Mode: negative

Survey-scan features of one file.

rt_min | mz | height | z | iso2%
4.28 | 970.185 | 1.8e1 | - | -
4.28 | 113.026 | 1.2e1 | - | -
4.28 | 477.075 | 1.2e1 | - | -
4.28 | 115.921 | 1.1e1 | - | -
4.28 | 833.278 | 4.1e0 | - | -
4.29 | 161.050 | 4.4e1 | - | -
4.29 | 431.197 | 4.4e1 | - | -
4.29 | 101.026 | 3.0e1 | - | -
4.29 | 667.203 | 2.0e1 | - | -
4.29 | 878.335 | 6.1e0 | - | -
4.30 | 183.016 | 1.4e1 | - | -
4.31 | 582.202 | 2.6e1 | - | -
4.31 | 877.313 | 8.1e0 | - | -
4.31 | 229.024 | 6.1e0 | - | -
4.32 | 162.985 | 1.1e1 | - | -
4.33 | 267.086 | 3.6e1 | - | -
4.33 | 193.046 | 1.2e1 | - | -
4.33 | 1341.370 | 8.1e0 | - | -
4.33 | 974.290 | 6.1e0 | - | -
4.33 | 648.655 | 6.1e0 | - | -
4.34 | 518.170 | 2.0e1 | - | -
4.34 | 112.987 | 6.1e0 | - | -
4.35 | 513.220 | 2.7e1 | - | -
4.35 | 778.240 | 9.1e0 | - | -
4.35 | 159.885 | 7.1e0 | - | -
4.36 | 740.223 | 4.4e1 | - | -
4.36 | 842.123 | 1.0e1 | - | -
4.36 | 633.230 | 6.1e0 | - | -
4.37 | 853.153 | 4.4e1 | - | -
4.38 | 478.097 | 2.5e1 | - | -
4.38 | 115.924 | 1.4e1 | - | -
4.38 | 206.977 | 1.3e1 | - | -
4.38 | 841.215 | 5.1e0 | - | -
4.38 | 217.861 | 5.1e0 | - | -
4.38 | 100.935 | 4.1e0 | - | -
4.39 | 371.093 | 1.2e1 | - | -
4.39 | 103.918 | 9.1e0 | - | -
4.39 | 989.337 | 7.1e0 | - | -
4.40 | 697.187 | 4.4e1 | - | -
4.41 | 825.253 | 2.8e1 | - | -
